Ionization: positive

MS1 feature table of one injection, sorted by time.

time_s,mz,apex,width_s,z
86,132.903,2.7e3,40,-
87,257.975,6.9e3,9,-
87,272.933,5.4e3,4,-
87,231.904,5.2e3,3,-
87,202.011,3.8e3,2,-
88,236.999,4.2e3,3,-
88,271.920,2.6e3,2,-
88,266.878,2.4e3,2,-
89,322.053,3.9e3,3,-
89,177.952,8.5e3,56,-
89,306.081,7.9e3,4,-
89,220.999,3.9e3,4,-
89,132.902,2.6e3,14,-
90,284.099,3.8e3,4,-
90,272.936,5.1e3,2,-
90,279.910,3.6e3,71,-
90,353.042,5.9e3,3,-
90,357.083,3.4e3,3,-
90,371.050,2.3e3,4,-
91,88.023,9.9e3,1,-
91,77.038,9.5e3,1,-
91,318.879,9.4e3,2,-
91,100.111,9.3e3,2,-
91,188.919,9.1e3,2,-
91,350.835,8.0e3,1,-
91,220.872,6.9e3,1,-
91,280.095,6.4e3,2,-
91,404.934,5.1e3,3,-
91,250.939,3.0e3,1,-
91,135.117,3.0e3,2,-
91,302.080,2.3e3,2,-
92,216.086,3.3e3,7,-
92,230.889,2.4e3,3,-
93,274.968,3.2e3,3,-
94,145.005,3.5e3,5,-
94,261.898,3.0e3,9,-
94,202.015,4.1e3,9,-
94,229.139,2.5e3,7,-
95,137.970,3.1e3,28,-
96,146.976,3.4e3,43,-
96,279.096,5.9e3,3,-
96,220.166,4.2e3,30,1
96,229.142,2.4e3,2,-
97,218.974,5.0e3,25,-
97,156.044,6.3e3,3,-
97,301.079,2.3e3,2,-
97,247.167,2.3e3,8,-
99,272.933,5.5e3,8,-
99,274.965,3.3e3,4,-
99,339.067,2.5e3,13,-
100,202.011,4.1e3,9,-
100,147.990,2.7e3,81,-
100,325.921,3.1e3,3,-
100,185.560,3.7e3,37,-
100,256.954,2.3e3,13,-
101,215.093,7.9e3,137,-
101,291.963,2.5e3,20,-
101,173.078,6.0e3,4,-
101,272.936,5.2e3,4,-
102,274.968,3.3e3,2,-
102,230.889,2.3e3,2,-
102,241.979,3.7e3,18,-
102,108.537,2.4e3,51,-
102,282.907,2.3e3,2,-
103,162.007,4.9e3,104,-
103,307.911,3.5e3,2,-
103,357.076,3.9e3,30,-
103,220.169,4.5e3,5,-
103,204.045,2.8e3,54,-
104,79.018,8.0e3,104,-
104,187.056,6.3e3,92,-
104,198.942,3.3e3,4,-
104,132.904,2.3e3,3,-
104,203.034,1.0e4,64,-
104,255.010,3.5e3,3,-
104,146.030,2.6e3,47,-
105,118.122,1.0e4,52,-
105,130.016,4.2e3,14,-
105,308.956,2.7e3,28,-
105,257.975,8.4e3,5,-
105,357.082,3.4e3,3,-
105,216.086,3.2e3,15,-
105,290.945,9.7e3,165,-
105,145.001,4.0e3,12,-
105,171.993,2.7e3,73,-
106,220.023,7.5e3,21,-
106,282.907,2.5e3,3,-
107,307.907,3.2e3,32,-
107,293.071,3.7e3,2,-
107,137.045,3.4e3,3,-
107,275.077,2.8e3,3,-
107,261.898,2.7e3,15,-
107,249.918,2.4e3,35,-
107,231.907,5.5e3,5,-
108,257.979,7.6e3,14,-
108,255.006,3.4e3,3,-
108,920.269,2.3e3,3,2
108,274.965,3.8e3,11,-
109,145.005,3.9e3,5,-
109,263.928,2.5e3,23,-
109,282.910,2.3e3,2,-
109,256.954,2.3e3,8,-
110,255.942,1.0e4,2,-
110,339.070,2.9e3,11,1
110,229.139,2.8e3,3,-
110,146.061,3.6e3,2,-
110,230.889,2.4e3,9,-
111,192.066,6.9e3,3,1
111,218.977,4.5e3,3,-
111,209.091,3.8e3,3,-
111,174.052,3.2e3,27,-
112,268.103,2.9e3,6,-
112,325.915,2.5e3,45,-
112,355.035,4.2e3,2,-
112,346.035,3.8e3,2,-
112,542.065,2.9e3,2,-
113,167.013,1.1e4,54,-
113,136.062,6.2e3,10,-
113,630.085,2.7e3,2,-
113,178.998,2.4e3,80,-
113,257.979,7.0e3,3,-
113,137.973,2.8e3,3,-
113,153.040,1.0e4,2,-
113,101.950,3.4e3,79,-
113,307.066,3.3e3,2,-
113,992.294,2.6e3,4,2
113,252.110,2.4e3,7,-
113,278.027,2.3e3,3,-
114,247.167,6.1e3,4,-
114,124.087,5.3e3,6,-
114,354.026,3.6e3,3,2
114,126.995,4.3e3,3,-
115,149.059,1.1e4,2,1
115,118.066,1.1e4,2,-
115,267.029,6.8e3,2,-
115,333.992,5.4e3,2,-
115,91.054,4.6e3,2,-
115,119.072,3.9e3,2,-
115,301.997,3.6e3,2,-
115,77.039,3.3e3,3,-
115,188.068,3.2e3,2,-
115,93.069,3.2e3,2,-
115,234.062,2.8e3,2,-
115,369.112,2.7e3,1,-
115,210.056,2.6e3,3,-
115,204.043,3.0e3,11,-
115,550.115,2.6e3,2,-
115,294.540,2.3e3,1,-
116,152.056,9.2e3,5,-
116,306.053,4.6e3,2,-
116,462.098,2.6e3,2,-
116,367.150,3.7e3,2,1
116,339.068,3.2e3,6,-
117,189.962,3.0e3,21,-
117,278.024,2.4e3,2,-
118,168.025,3.6e3,15,-
118,262.083,3.5e3,1,-
118,153.002,2.3e3,10,-
118,356.060,2.3e3,10,-
118,488.231,8.9e3,2,1
118,263.593,4.0e3,2,-
118,574.131,3.6e3,2,1
118,173.080,2.7e3,7,-
119,116.052,3.8e3,15,-
119,306.542,2.8e3,2,-
119,305.085,3.3e3,2,-
119,75.026,2.4e3,21,-
119,282.119,2.5e3,2,-
120,257.979,7.4e3,5,-
120,195.960,3.9e3,33,-
120,255.010,3.6e3,10,-
120,274.968,4.0e3,2,-
120,230.889,2.5e3,11,-
120,261.898,2.5e3,72,-
121,236.999,4.4e3,11,-
121,100.112,1.2e4,1,-
121,280.097,1.1e4,1,-
121,231.908,9.7e3,10,-
121,77.038,7.8e3,2,-
121,368.846,7.0e3,3,-
121,491.823,6.3e3,2,-
121,428.000,4.2e3,2,-
121,275.982,3.8e3,2,-
121,122.095,3.5e3,2,-
121,229.144,3.4e3,4,-
121,216.950,3.0e3,22,-
121,132.902,2.9e3,59,-
121,182.985,4.3e3,123,-
121,112.006,3.4e3,54,-
121,216.086,2.8e3,7,-
121,259.984,2.3e3,4,-
122,279.092,7.0e3,3,-
122,339.066,3.2e3,5,-
123,348.101,2.6e3,2,-
123,70.013,5.9e3,133,-
123,169.977,2.5e3,88,-
123,279.910,2.4e3,5,-
124,279.096,6.7e3,3,-
124,147.034,3.5e3,1,-
125,257.975,7.6e3,10,-
125,356.060,2.5e3,7,-
125,282.903,3.0e3,3,-
125,339.071,2.9e3,1,1
125,230.893,2.3e3,4,-
128,118.122,9.1e3,23,-
128,145.003,3.3e3,15,-
128,255.010,3.2e3,4,-
128,218.977,5.3e3,17,-
128,384.112,4.2e3,2,-
128,172.956,2.6e3,94,-
129,278.027,2.7e3,12,-
129,247.128,4.9e3,2,-
130,216.086,2.8e3,5,-
131,157.083,2.9e3,18,-
131,356.063,2.4e3,5,-
131,115.963,2.3e3,4,-
131,257.979,7.6e3,5,-
131,202.014,6.8e3,124,-
131,274.968,3.6e3,5,-
131,301.074,3.0e3,63,-
131,229.139,2.6e3,13,-
132,339.067,3.4e3,31,-
132,207.110,4.7e3,2,-
132,231.907,6.1e3,9,-
132,137.970,2.7e3,36,-
132,229.142,2.4e3,3,-
133,272.936,8.6e3,26,-
133,356.056,2.7e3,27,-
133,245.917,2.4e3,25,-
133,297.168,8.3e3,2,2
133,232.154,5.3e3,2,-
134,417.245,5.9e3,2,-
134,220.166,2.6e3,7,-
134,236.070,8.6e3,11,-
135,302.195,6.9e3,2,1
135,278.027,2.7e3,5,-
135,185.023,9.5e3,52,-
135,391.226,4.7e3,3,3
136,213.113,3.4e3,4,-
136,255.010,3.6e3,8,-
136,296.134,3.1e3,4,-
136,279.910,2.4e3,19,-
136,307.905,2.4e3,2,-
137,176.554,5.9e3,234,-
137,145.001,3.0e3,3,-
137,256.954,3.1e3,4,-
137,230.141,4.9e3,3,-
137,115.959,2.6e3,4,-
138,257.975,6.9e3,3,1
138,274.968,3.3e3,2,-
138,216.086,2.8e3,9,-
138,239.149,7.0e3,2,1
138,262.133,7.0e3,3,1
138,220.166,2.5e3,14,-
138,136.062,5.3e3,6,-
138,353.217,4.0e3,4,-
138,171.993,2.5e3,12,-
139,272.933,8.8e3,4,-
139,218.974,5.2e3,9,-
139,307.907,2.4e3,3,-
139,282.903,3.3e3,3,-
140,278.027,2.9e3,3,-
140,615.323,2.3e3,2,-
140,148.112,1.2e4,2,-
140,485.356,6.9e3,2,-
140,243.184,9.9e3,2,2
140,115.053,5.2e3,2,-
140,132.082,5.2e3,2,-
140,117.058,5.2e3,2,-
140,289.049,5.1e3,2,-
140,142.065,2.9e3,2,-
140,306.040,2.6e3,1,-
140,227.081,2.4e3,2,-
141,170.059,8.2e3,2,-
141,279.092,6.9e3,14,-
141,159.092,6.2e3,2,-
141,186.035,2.8e3,49,-
141,307.905,2.6e3,7,-
142,708.357,5.5e3,3,2
142,566.886,4.6e3,3,-
142,567.088,4.1e3,3,-
142,566.690,2.9e3,3,-
142,590.312,2.5e3,2,-
142,567.096,4.7e3,3,-
142,708.108,4.0e3,2,2
142,324.136,3.5e3,2,-
142,229.142,3.2e3,3,-
142,368.127,2.7e3,2,-
143,577.261,1.1e4,2,1
143,274.968,3.5e3,7,-
143,241.979,3.0e3,4,-
143,257.975,6.8e3,3,1
144,279.096,6.7e3,3,-
144,220.026,3.2e3,2,-
144,171.991,2.3e3,4,-
145,204.125,2.6e3,1,-
145,256.954,3.4e3,8,-
145,261.143,7.6e3,2,-
145,137.968,2.4e3,3,-
146,272.936,9.3e3,5,-
146,257.975,6.8e3,3,-
146,255.010,3.4e3,4,-
146,249.918,2.8e3,39,-
146,229.139,2.7e3,3,-
146,177.953,5.7e3,27,-
146,300.201,3.6e3,2,-
146,282.903,3.3e3,5,-
146,302.927,3.2e3,62,-
146,162.007,2.9e3,68,-
147,177.949,5.8e3,2,-
147,139.018,1.1e4,221,-
147,155.154,5.3e3,2,-
147,225.109,2.8e3,7,1
147,368.127,7.9e3,2,-
147,324.137,7.5e3,2,1
147,278.024,2.7e3,3,-
148,316.211,2.5e3,1,-
148,220.023,2.9e3,3,-
148,282.907,3.5e3,3,1
149,319.135,2.5e3,3,-
149,230.889,2.3e3,12,-
149,295.573,1.0e4,2,2
149,590.142,6.4e3,2,1
149,301.118,4.3e3,3,-
149,314.548,3.5e3,2,-
149,124.042,2.5e3,30,-
150,384.772,2.7e3,2,2
150,236.070,6.5e3,3,-
150,520.244,3.5e3,2,3
151,230.138,2.4e3,6,-
151,318.878,1.4e4,1,-
151,88.022,1.2e4,1,-
151,188.918,1.1e4,2,-
151,231.908,1.1e4,3,-
151,100.111,1.0e4,2,-
151,350.834,1.0e4,3,-
151,280.095,8.1e3,2,-
151,192.940,5.0e3,2,-
151,229.143,4.7e3,7,-
151,458.850,3.7e3,2,-
151,216.950,3.4e3,12,-
151,223.094,3.3e3,1,-
151,135.120,2.9e3,1,-
151,212.076,2.5e3,2,-
151,272.936,1.1e4,11,-
151,218.974,5.6e3,7,-
151,274.965,3.4e3,6,-
151,271.916,3.2e3,122,-
151,585.375,2.6e3,2,-
151,307.905,2.6e3,4,-
151,356.064,2.4e3,3,-
152,272.933,9.5e3,6,-
152,145.003,2.8e3,8,-
152,392.675,4.5e3,2,2
152,392.931,3.7e3,2,-
152,765.365,3.0e3,2,1
152,523.230,4.0e3,2,3
152,295.130,3.0e3,2,-
152,396.878,2.3e3,3,-
153,236.999,5.0e3,24,-
153,130.159,4.2e3,8,-
153,195.960,3.1e3,30,-
153,289.927,3.0e3,15,-
154,173.928,3.5e3,153,-
154,600.114,2.5e3,2,-
154,365.158,4.8e3,2,-
154,199.188,4.4e3,140,-
154,255.010,4.2e3,34,-
154,278.024,3.2e3,3,-
154,220.023,2.8e3,7,-
154,216.086,2.5e3,8,-
155,185.023,7.8e3,3,-
155,257.975,6.2e3,2,-
155,236.073,4.9e3,4,-
155,185.115,7.5e3,3,-
155,388.607,3.0e3,2,1
156,274.965,3.0e3,3,-
156,363.163,2.4e3,3,-
156,792.412,5.8e3,3,-
156,840.736,2.9e3,3,3
156,115.960,2.7e3,16,-
156,715.079,2.3e3,3,-
156,621.195,1.2e4,2,2
156,827.754,1.2e4,2,1
156,679.068,1.2e4,2,-
156,679.214,1.0e4,2,-
156,834.414,9.8e3,2,-
156,993.703,9.1e3,2,-
156,792.078,9.0e3,2,2
156,678.926,8.7e3,2,-
156,792.245,8.5e3,2,-
156,679.355,8.4e3,2,-
156,710.644,7.1e3,3,-
156,993.903,7.0e3,2,-
156,834.246,6.7e3,2,3
156,231.907,6.3e3,8,-
156,660.776,6.2e3,2,-
156,660.921,5.6e3,3,-
156,770.731,5.2e3,3,-
156,715.640,5.1e3,2,-
